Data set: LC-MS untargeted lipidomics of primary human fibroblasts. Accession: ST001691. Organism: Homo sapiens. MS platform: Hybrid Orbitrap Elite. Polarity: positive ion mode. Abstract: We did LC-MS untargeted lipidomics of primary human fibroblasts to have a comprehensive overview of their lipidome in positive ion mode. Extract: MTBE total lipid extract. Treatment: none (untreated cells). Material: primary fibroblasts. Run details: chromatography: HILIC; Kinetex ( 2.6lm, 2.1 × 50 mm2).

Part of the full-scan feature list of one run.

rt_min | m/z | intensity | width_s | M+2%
6.59 | 273.167 | 2.5e4 | 23 | -
6.59 | 283.098 | 2.4e4 | 6 | -
6.59 | 231.067 | 2.1e4 | 4 | -
6.59 | 311.129 | 1.5e4 | 4 | -
6.59 | 389.251 | 1.3e4 | 5 | -
6.62 | 287.081 | 2.7e5 | 8 | -
6.63 | 494.811 | 1.8e4 | 6 | -
6.66 | 288.084 | 3.1e4 | 40 | -
6.67 | 224.128 | 2.0e4 | 16 | -
6.70 | 329.005 | 6.7e4 | 12 | -
6.78 | 251.185 | 4.6e4 | 12 | -
6.78 | 373.219 | 1.6e4 | 5 | -
6.84 | 287.081 | 2.4e5 | 12 | -
6.84 | 345.134 | 8.9e4 | 12 | -
6.85 | 399.068 | 3.8e4 | 16 | -
6.85 | 331.209 | 3.5e4 | 23 | -
6.85 | 389.251 | 1.3e4 | 7 | -
6.85 | 317.193 | 1.2e4 | 25 | -
6.89 | 494.811 | 1.6e4 | 3 | -
6.91 | 283.098 | 2.7e4 | 7 | -
6.91 | 273.167 | 2.6e4 | 17 | -
6.92 | 373.219 | 1.5e4 | 16 | -
6.95 | 279.093 | 1.1e5 | 11 | -
6.96 | 256.300 | 1.4e4 | 10 | -
6.97 | 207.159 | 1.2e4 | 24 | -
7.00 | 251.185 | 4.1e4 | 12 | -
7.00 | 269.205 | 2.8e4 | 21 | -
7.02 | 722.527 | 1.9e4 | 32 | -
7.04 | 287.081 | 2.7e5 | 12 | -
7.11 | 338.150 | 1.2e4 | 26 | -
7.13 | 206.190 | 1.4e4 | 12 | -
7.17 | 337.146 | 5.7e4 | 7 | -
7.17 | 273.167 | 2.3e4 | 5 | -
7.17 | 408.245 | 2.2e4 | 16 | -
7.17 | 401.066 | 1.7e4 | 31 | -
7.25 | 327.008 | 5.4e4 | 24 | -
7.26 | 287.081 | 2.6e5 | 6 | -
7.32 | 259.098 | 2.2e4 | 3 | -
7.34 | 287.081 | 2.6e5 | 4 | -
7.43 | 279.093 | 1.1e5 | 6 | -
7.45 | 283.098 | 4.2e4 | 6 | -
7.45 | 338.150 | 1.4e4 | 7 | -
7.47 | 287.081 | 2.7e5 | 7 | -
7.50 | 279.093 | 1.2e5 | 4 | -
7.52 | 313.127 | 1.7e4 | 16 | -
7.55 | 287.081 | 2.4e5 | 5 | -
7.56 | 279.093 | 1.3e5 | 5 | -
7.58 | 339.160 | 1.4e4 | 12 | -
7.58 | 249.206 | 1.3e4 | 18 | -
7.59 | 231.067 | 4.1e4 | 4 | -
7.59 | 408.245 | 1.6e4 | 17 | -
7.69 | 287.081 | 2.9e5 | 7 | -
7.70 | 494.811 | 1.7e4 | 4 | -
7.80 | 279.093 | 1.0e5 | 13 | -
7.81 | 273.167 | 1.8e4 | 10 | -
7.82 | 287.081 | 2.3e5 | 7 | -
7.91 | 311.129 | 3.7e4 | 10 | -
